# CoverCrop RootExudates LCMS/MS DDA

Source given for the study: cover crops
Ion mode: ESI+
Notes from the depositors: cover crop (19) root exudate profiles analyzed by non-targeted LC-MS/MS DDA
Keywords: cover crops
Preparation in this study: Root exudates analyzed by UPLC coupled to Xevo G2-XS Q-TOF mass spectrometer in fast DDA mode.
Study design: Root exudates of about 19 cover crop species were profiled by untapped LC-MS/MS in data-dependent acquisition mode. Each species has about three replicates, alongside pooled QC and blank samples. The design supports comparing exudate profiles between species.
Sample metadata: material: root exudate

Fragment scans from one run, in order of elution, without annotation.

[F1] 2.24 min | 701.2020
241.955 : 3; 309.971 : 3; 358.927 : 4; 407.223 : 3; 451.149 : 3; 465.114 : 3; 468.975 : 3; 472.653 : 15; 498.276 : 3; 510.029 : 6; 511.658 : 3; 520.124 : 3; 528.645 : 4; 576.004 : 3; 597.092 : 3; 602.741 : 3; 658.104 : 3; 680.724 : 4; 684.257 : 3; 701.210 : 100

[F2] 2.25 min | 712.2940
133.050 : 5; 133.058 : 2; 160.067 : 2; 168.034 : 4; 179.053 : 2; 179.062 : 3; 197.078 : 4; 204.087 : 2; 244.159 : 2; 265.834 : 3; 288.207 : 5; 347.729 : 2; 406.208 : 7; 407.207 : 2; 408.212 : 2; 420.132 : 2; 448.043 : 2; 461.104 : 4; 470.133 : 2; 480.158 : 2; 485.127 : 4; 550.234 : 5; 568.283 : 3; 593.069 : 2; 596.911 : 2; 675.745 : 3; 677.055 : 3; 712.305 : 100

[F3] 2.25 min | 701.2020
131.070 : 6; 298.913 : 5; 305.074 : 6; 347.200 : 5; 361.107 : 6; 364.025 : 9; 382.178 : 7; 389.158 : 6; 415.155 : 6; 429.960 : 6; 554.058 : 10; 566.205 : 5; 577.042 : 7; 586.045 : 5; 603.023 : 6; 605.248 : 6; 613.190 : 6; 656.138 : 8; 656.240 : 9; 658.219 : 6; 701.211 : 100

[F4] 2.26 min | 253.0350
84.047 : 6; 92.049 : 4; 95.047 : 3; 96.051 : 6; 98.003 : 3; 103.057 : 5; 107.072 : 9; 109.076 : 3; 119.053 : 10; 120.078 : 6; 122.068 : 24; 132.009 : 5; 132.042 : 5; 134.057 : 8; 139.051 : 5; 139.086 : 3; 148.065 : 11; 161.071 : 100; 162.069 : 5; 162.080 : 7; 164.017 : 42; 173.031 : 6; 175.048 : 4; 189.028 : 5; 190.032 : 78; 191.035 : 21; 191.048 : 13; 236.044 : 32

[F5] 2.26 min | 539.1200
100.113 : 48; 140.065 : 45; 149.072 : 48; 173.023 : 45; 211.068 : 45; 234.037 : 68; 244.073 : 45; 245.159 : 60; 281.061 : 48; 282.072 : 45; 282.179 : 53; 319.953 : 58; 333.105 : 50; 341.130 : 50; 346.050 : 45; 377.018 : 53; 413.154 : 100; 445.084 : 55; 475.139 : 63; 482.128 : 50; 509.249 : 50; 521.220 : 45

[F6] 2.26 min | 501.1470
138.054 : 14; 151.038 : 23; 173.110 : 17; 225.096 : 25; 226.076 : 16; 226.085 : 21; 264.175 : 14; 270.951 : 43; 288.121 : 15; 295.149 : 19; 298.087 : 76; 298.102 : 63; 299.077 : 14; 299.092 : 36; 299.107 : 31; 300.116 : 100; 310.154 : 22; 321.041 : 39; 357.151 : 23; 368.958 : 17; 374.424 : 16; 388.291 : 23; 388.303 : 18; 411.137 : 18; 429.136 : 24; 429.160 : 94; 430.148 : 41; 484.235 : 16

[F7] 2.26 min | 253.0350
84.967 : 5; 109.067 : 9; 110.077 : 5; 119.048 : 13; 120.091 : 9; 120.907 : 5; 121.039 : 16; 122.060 : 13; 125.061 : 6; 126.130 : 5; 132.014 : 17; 132.044 : 24; 134.070 : 7; 137.051 : 5; 138.101 : 6; 149.106 : 8; 161.071 : 100; 161.085 : 15; 164.012 : 25; 164.019 : 67; 165.018 : 19; 173.035 : 9; 189.025 : 26; 190.030 : 89; 191.037 : 11; 192.063 : 5; 207.026 : 5; 236.036 : 10

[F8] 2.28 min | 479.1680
98.058 : 4; 108.057 : 5; 118.087 : 5; 126.055 : 12; 138.055 : 100; 139.059 : 4; 139.065 : 4; 140.075 : 6; 144.065 : 23; 168.065 : 53; 172.044 : 5; 186.080 : 30; 187.077 : 5; 199.000 : 6; 204.091 : 26; 239.074 : 17; 240.071 : 5; 252.046 : 5; 257.125 : 5; 282.076 : 7; 292.061 : 5; 323.127 : 6; 376.014 : 6; 401.185 : 6; 402.136 : 5; 415.193 : 8; 434.145 : 4; 461.234 : 6

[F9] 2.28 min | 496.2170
73.029 : 5; 85.032 : 6; 115.049 : 8; 132.075 : 8; 168.067 : 5; 183.043 : 5; 202.157 : 6; 214.145 : 100; 227.126 : 6; 232.153 : 32; 232.167 : 5; 235.966 : 5; 249.901 : 6; 265.111 : 9; 288.059 : 10; 323.125 : 5; 323.141 : 5; 326.146 : 6; 335.088 : 5; 364.188 : 5; 381.044 : 5; 393.177 : 6; 404.032 : 6; 434.193 : 5; 478.157 : 11; 478.217 : 13; 478.239 : 34; 479.237 : 14

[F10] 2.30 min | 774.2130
180.021 : 1; 269.114 : 1; 287.117 : 1; 348.012 : 2; 403.076 : 2; 496.234 : 2; 568.181 : 2; 583.223 : 2; 613.152 : 2; 623.186 : 2; 642.188 : 3; 648.184 : 2; 685.221 : 2; 686.212 : 31; 686.707 : 24; 687.199 : 9; 691.206 : 1; 701.295 : 2; 708.185 : 3; 708.206 : 3; 708.699 : 3; 708.720 : 3; 709.188 : 2; 715.190 : 2; 765.719 : 4; 766.237 : 2; 766.721 : 2; 774.221 : 100

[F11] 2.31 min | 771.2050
115.043 : 16; 291.077 : 16; 492.127 : 38; 542.148 : 32; 542.174 : 19; 549.136 : 21; 551.150 : 16; 551.649 : 17; 564.139 : 100; 573.151 : 75; 573.650 : 22; 608.165 : 32; 608.674 : 13; 617.174 : 44; 617.215 : 21; 617.672 : 24; 630.151 : 56; 630.191 : 13; 630.660 : 13; 630.687 : 28; 631.163 : 13; 631.198 : 19; 639.166 : 33; 639.671 : 18; 639.700 : 13; 683.196 : 58; 683.703 : 15; 706.708 : 15

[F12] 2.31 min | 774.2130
127.032 : 3; 157.004 : 3; 241.076 : 3; 249.056 : 4; 502.118 : 3; 543.148 : 3; 560.181 : 4; 560.244 : 2; 611.672 : 3; 620.698 : 3; 621.214 : 3; 626.177 : 2; 656.521 : 3; 686.204 : 100; 686.693 : 11; 686.714 : 24; 686.801 : 5; 687.204 : 9; 687.233 : 12; 687.697 : 3; 708.186 : 6; 708.701 : 4; 709.222 : 3; 715.695 : 9; 716.121 : 3; 730.276 : 3; 744.727 : 5; 765.215 : 3
